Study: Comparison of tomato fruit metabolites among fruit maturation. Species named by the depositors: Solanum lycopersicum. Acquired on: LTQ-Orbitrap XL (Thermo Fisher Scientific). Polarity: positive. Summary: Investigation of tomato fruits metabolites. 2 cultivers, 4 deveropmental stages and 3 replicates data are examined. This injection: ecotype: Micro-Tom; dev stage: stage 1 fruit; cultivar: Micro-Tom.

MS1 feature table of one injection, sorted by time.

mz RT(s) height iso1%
171.066 40 1.9e5 -
112.112 41 6.8e4 -
562.336 41 5.4e4 -
442.986 42 2.8e5 -
255.939 42 2.8e5 -
329.005 42 2.4e5 -
468.914 42 2.1e5 -
311.972 42 1.9e5 -
310.975 42 1.8e5 -
160.181 42 1.8e5 -
412.921 42 1.7e5 -
286.958 42 1.6e5 -
327.388 42 1.4e5 -
357.000 42 1.2e5 -
296.943 42 1.2e5 -
577.832 42 7.9e4 -
307.990 42 6.1e4 -
189.713 42 6.0e4 -
198.238 42 5.4e4 -
189.696 42 3.5e4 -
183.963 43 2.6e5 -
216.072 43 2.5e5 -
171.992 43 2.5e5 -
227.984 43 2.4e5 -
186.044 43 2.3e5 -
199.008 43 2.0e5 -
211.093 43 1.7e5 -
145.017 43 1.6e5 -
187.082 43 1.3e5 -
140.962 43 1.2e5 -
254.942 43 1.1e5 -
577.922 43 1.1e5 -
190.098 43 1.0e5 -
189.746 43 1.0e5 -
189.754 43 1.0e5 -
142.071 43 9.8e4 -
189.731 43 9.1e4 -
130.522 43 8.8e4 -
189.727 43 8.7e4 -
130.965 43 8.0e4 -
174.025 43 7.9e4 -
577.895 43 7.8e4 -
577.942 43 7.7e4 -
189.724 43 7.7e4 -
189.763 43 7.5e4 -
189.720 43 7.3e4 -
189.766 43 7.1e4 -
192.062 43 7.0e4 -
181.988 43 6.6e4 -
680.029 43 6.3e4 -
577.963 43 6.2e4 -
577.820 43 5.8e4 -
189.774 43 5.2e4 -
189.707 43 5.2e4 -
346.955 43 5.2e4 -
189.703 43 4.4e4 -
198.245 43 4.3e4 -
112.087 45 2.1e5 -
189.739 45 1.2e5 -
179.981 45 1.2e5 -
189.742 45 1.1e5 -
189.729 45 1.1e5 -
189.735 45 1.0e5 -
189.750 45 1.0e5 -
189.758 45 1.0e5 -
189.725 45 9.4e4 -
577.983 45 9.2e4 -
472.244 45 9.1e4 -
189.761 45 8.9e4 -
189.721 45 8.9e4 -
189.718 45 7.8e4 -
577.883 45 7.7e4 -
189.715 45 7.6e4 -
189.769 45 7.2e4 -
577.955 45 7.0e4 -
577.849 45 6.7e4 -
577.839 45 6.4e4 -
198.241 45 6.3e4 -
189.710 45 6.1e4 -
577.866 45 5.5e4 -
577.732 45 5.1e4 -
189.699 45 4.7e4 -
189.781 45 4.3e4 -
160.993 45 4.0e4 -
234.181 46 6.5e4 -
203.223 47 2.4e5 -
429.240 47 6.9e4 -
264.974 47 3.4e4 -
273.136 49 2.3e5 -
194.033 49 1.5e5 -
403.051 50 2.5e5 -
130.050 50 2.4e5 -
249.046 50 2.3e5 -
171.017 50 1.8e5 -
298.064 50 4.9e4 -
168.006 51 2.3e5 -
186.036 51 1.9e5 -
199.004 51 1.4e5 -
327.393 51 1.3e5 -
577.745 51 6.8e4 -
577.596 51 4.3e4 -
189.052 51 3.7e4 -
235.037 53 1.6e5 -
104.068 53 1.5e5 -
284.134 53 1.4e5 -
455.116 53 1.0e5 -
105.068 53 9.3e4 -
324.049 53 8.0e4 -
546.597 53 7.9e4 -
104.075 53 7.9e4 -
179.129 53 6.3e4 -
577.876 53 4.9e4 -
658.000 53 3.9e4 -
293.063 54 2.3e5 -
260.053 54 2.0e5 -
462.182 54 1.5e5 -
432.171 54 1.2e5 -
382.090 54 1.1e5 -
518.208 54 1.1e5 -
818.278 54 9.9e4 -
104.076 54 8.9e4 -
122.537 54 8.6e4 -
104.065 54 8.2e4 -
577.911 54 5.5e4 -
577.799 54 5.2e4 -
456.941 54 3.7e4 -
282.120 55 2.8e5 -
204.087 55 2.7e5 -
134.081 55 2.6e5 -
256.129 55 2.5e5 -
307.043 55 2.4e5 -
337.090 55 2.2e5 -
321.058 55 2.2e5 -
174.113 55 2.1e5 -
191.103 55 2.1e5 -
298.150 55 2.0e5 -
448.166 55 2.0e5 -
101.060 55 1.9e5 -
475.177 55 1.8e5 -
268.104 55 1.8e5 -
175.108 55 1.7e5 -
218.102 55 1.7e5 -
146.081 55 1.6e5 -
899.237 55 1.5e5 35
144.102 55 1.4e5 -
330.118 55 1.4e5 -
307.079 55 1.3e5 -
199.004 55 1.2e5 -
511.106 55 1.2e5 -
144.066 55 1.2e5 -
272.088 55 1.2e5 -
327.398 55 1.2e5 -
362.085 55 1.1e5 -
268.085 55 1.1e5 -
276.048 55 1.1e5 -
241.155 55 1.1e5 -
219.098 55 1.0e5 -
232.129 55 9.2e4 -
631.148 55 8.8e4 -
142.086 55 8.5e4 -
277.068 55 8.2e4 -
577.811 55 7.6e4 -
719.164 55 7.6e4 -
322.150 55 7.4e4 -
685.240 55 7.1e4 -
176.103 55 6.8e4 -
577.723 55 6.5e4 -
577.761 55 6.2e4 -
314.108 55 5.4e4 -
198.922 55 3.2e4 -
346.047 56 2.8e5 -
296.098 56 2.4e5 -
473.105 56 2.3e5 -
650.208 56 1.8e5 -
188.092 56 1.8e5 -
513.122 56 1.7e5 -
703.169 56 1.6e5 -
702.267 56 1.6e5 -
170.081 56 1.5e5 -
683.144 56 1.4e5 -
174.076 56 1.3e5 -
206.102 56 1.3e5 -
279.048 56 1.3e5 -
222.097 56 1.2e5 -
109.028 56 1.2e5 -
301.043 56 1.2e5 -
363.069 56 1.1e5 -
263.087 56 1.1e5 -
158.081 56 1.1e5 -
393.043 56 1.1e5 -
335.037 56 1.1e5 -
251.070 56 8.6e4 -
152.057 56 8.4e4 -
533.127 56 8.2e4 -
128.071 56 7.5e4 -
172.985 56 7.2e4 -
186.076 56 7.0e4 -
335.064 56 7.0e4 -
441.100 56 6.8e4 -
172.060 56 6.3e4 -
